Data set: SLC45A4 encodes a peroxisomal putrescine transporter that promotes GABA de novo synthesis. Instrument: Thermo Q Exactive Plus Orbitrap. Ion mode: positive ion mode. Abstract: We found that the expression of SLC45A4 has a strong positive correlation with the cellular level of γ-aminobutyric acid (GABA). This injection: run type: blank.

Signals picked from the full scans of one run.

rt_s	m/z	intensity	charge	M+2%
1015	91.053	2.4e4	-	-
1019	85.042	3.2e4	-	-
1020	91.054	2.4e4	-	-
1020	240.906	2.2e4	-	-
1024	85.042	3.5e4	-	-
1025	325.219	2.2e4	-	-
1026	85.042	3.6e4	-	-
1026	183.102	3.1e4	-	-
1027	268.998	2.1e4	-	-
1031	138.055	2.4e4	-	-
1031	157.122	2.2e4	-	-
1032	85.042	3.8e4	-	-
1033	91.054	2.5e4	-	-
1034	358.294	2.3e4	-	-
1035	91.054	2.8e4	-	-
1035	331.247	2.1e4	-	-
1040	132.077	2.1e4	-	-
1040	85.042	4.0e4	-	-
1042	124.097	3.1e4	-	-
1042	230.138	2.1e4	-	-
1043	198.112	2.1e4	-	-
1044	85.042	4.1e4	-	-
1044	91.054	3.1e4	-	-
1044	202.143	2.3e4	-	-
1046	325.219	2.3e4	-	-
1046	91.054	2.7e4	-	-
1047	114.066	3.1e4	-	-
1048	155.118	2.1e4	-	-
1048	169.126	2.2e4	-	-
1049	85.042	3.9e4	-	-
1049	315.173	2.2e4	-	-
1050	120.102	4.5e4	-	-
1050	91.054	2.8e4	-	-
1050	137.025	2.4e4	-	-
1053	328.926	2.6e4	-	-
1053	143.107	2.4e4	-	-
1055	144.063	4.8e4	-	-
1055	91.054	2.2e4	-	-
1056	288.195	2.3e4	-	-
1057	210.149	2.8e4	-	-
1057	228.123	2.1e4	-	-
1058	85.042	3.4e4	-	-
1058	213.167	2.1e4	-	-
1059	257.099	4.3e4	-	-
1059	132.121	2.1e4	-	-
1060	210.133	2.1e4	-	-
1060	85.042	3.4e4	-	-
1060	224.128	2.1e4	-	-
1062	225.109	3.5e4	-	-
1062	326.934	3.2e4	-	-
1063	173.128	2.9e4	-	-
1063	286.915	3.4e4	-	-
1064	139.112	2.1e4	-	-
1066	270.884	2.7e4	-	-
1066	444.331	2.2e4	-	-
1067	103.087	2.4e4	-	-
1068	398.923	2.3e4	-	-
1068	400.305	3.2e4	-	-
1068	266.174	2.1e4	-	-
1068	85.042	3.5e4	-	-
1068	141.091	3.2e4	-	-
1068	305.251	2.2e4	-	-
1069	372.065	4.1e4	-	-
1069	315.173	2.3e4	-	-
1069	265.256	2.2e4	-	-
1070	91.055	2.8e4	-	-
1070	462.903	2.5e4	-	-
1070	392.906	3.2e4	-	-
1070	286.201	3.0e4	-	-
1070	253.923	2.1e4	-	-
1071	387.057	2.5e4	-	-
1071	312.253	2.4e4	-	-
1071	98.060	2.9e4	-	-
1071	450.340	2.7e4	-	-
1071	229.199	2.4e4	-	-
1071	95.086	2.4e4	-	-
1071	383.399	2.3e4	-	-
1072	301.140	4.3e4	-	-
1072	272.956	3.1e4	-	-
1072	111.117	2.7e4	-	-
1072	138.055	2.1e4	-	-
1072	240.195	2.8e4	-	-
1072	169.122	2.6e4	-	-
1072	374.062	3.4e4	-	-
1072	420.318	2.7e4	-	-
1072	308.907	2.7e4	-	-
1073	331.002	5.1e4	-	-
1073	97.065	2.4e4	-	-
1073	150.063	2.2e4	-	-
1073	85.042	3.3e4	-	-
1074	464.372	4.2e4	-	-
1074	360.323	2.5e4	-	-
1074	408.309	5.2e4	-	-
1074	356.279	2.4e4	-	-
1074	304.284	3.4e4	-	-
1075	292.284	5.0e4	-	-
1075	447.346	4.4e4	-	-
1075	332.951	4.1e4	-	-
1075	268.998	2.9e4	-	-
1075	112.076	2.6e4	-	-
1075	125.096	2.2e4	-	-
1075	155.118	2.1e4	-	-
1075	166.122	2.1e4	-	-
1076	198.148	3.0e4	-	-
1076	477.368	2.7e4	-	-
1077	294.938	4.9e4	-	-
1077	413.265	4.6e4	-	-
1077	376.941	3.5e4	-	-
1077	378.921	3.0e4	-	-
1077	249.184	2.6e4	-	-
1077	231.251	3.8e4	-	-
1077	316.320	2.2e4	-	-
1078	202.143	2.5e4	-	-
1079	285.188	4.2e4	-	-
1079	140.107	3.2e4	-	-
1079	238.180	3.3e4	-	-
1079	384.325	3.0e4	-	-
1079	109.101	2.7e4	-	-
1079	243.083	2.4e4	-	-
1079	186.149	3.3e4	-	-
1079	337.211	2.7e4	-	-
1079	312.891	2.5e4	-	-
1079	250.178	2.5e4	-	-
1080	276.195	2.2e4	-	-
1080	139.112	2.4e4	-	-
1081	181.133	4.5e4	-	-
1081	202.943	3.1e4	-	-
1081	274.273	2.4e4	-	-
1081	253.179	2.9e4	-	-
1082	85.042	3.7e4	-	-
1082	400.902	3.3e4	-	-
1082	256.263	2.1e4	-	-
1082	385.060	2.9e4	-	-
1082	708.510	2.3e4	-	-
1082	262.113	2.3e4	-	-
1082	97.065	2.1e4	-	-
1083	214.180	2.4e4	-	-
1083	130.958	2.4e4	-	-
1083	256.190	2.2e4	-	-
1083	164.107	2.1e4	-	-
1083	227.175	2.1e4	-	-
1084	721.505	3.7e4	-	-
1084	211.173	2.2e4	-	-
1085	680.479	2.9e4	-	-
1085	270.894	2.8e4	-	-
1085	610.183	2.8e4	-	-
1085	424.864	2.2e4	-	-
1086	162.091	4.6e4	-	-
1086	180.102	2.6e4	-	-
1086	524.903	2.6e4	-	-
1086	686.200	2.4e4	-	-
1087	326.377	4.2e4	-	-
1087	358.918	4.0e4	-	-
1088	266.922	3.4e4	-	-
1088	175.133	2.2e4	-	-
1089	684.201	4.4e4	1	-
1089	111.117	2.1e4	-	-
1089	398.923	2.3e4	-	-
1090	526.882	4.3e4	-	-
1090	154.122	3.4e4	-	-
1090	332.330	3.9e4	-	-
1090	284.330	3.9e4	-	-
1090	332.894	3.1e4	-	-
1090	376.211	2.4e4	-	-
1091	402.882	4.9e4	-	-
1091	548.864	2.1e4	-	-
1091	144.985	2.3e4	-	-
1092	760.218	3.4e4	-	-
1092	299.109	2.3e4	-	-
1092	422.884	2.8e4	-	-
1092	424.864	2.2e4	-	-
1092	114.066	2.1e4	-	-
1093	759.221	4.2e4	-	-
1093	244.263	5.2e4	-	-
1095	486.864	3.2e4	-	-
1095	698.253	3.5e4	-	-
1095	212.935	3.2e4	-	-
1095	252.928	2.8e4	-	-
1096	312.362	4.9e4	-	-
1097	833.239	2.4e4	-	-
1097	834.238	2.3e4	-	-
1098	699.254	2.4e4	-	-
1099	832.238	3.3e4	-	-
1100	106.972	2.8e4	-	-
1101	214.252	3.6e4	-	-
1101	101.108	2.6e4	-	-
1101	356.912	2.7e4	-	-
1101	334.873	2.9e4	-	-
1101	380.874	2.4e4	-	-
1103	292.876	3.9e4	-	-
1103	374.062	2.1e4	-	-
1105	464.882	2.8e4	-	-
1105	164.896	3.3e4	-	-
1109	290.884	3.0e4	-	-
1109	477.229	2.3e4	-	-
1110	299.109	2.1e4	-	-
1110	154.134	2.5e4	-	-
1110	85.042	2.4e4	-	-
1110	208.938	2.2e4	-	-
1113	156.149	4.8e4	-	-
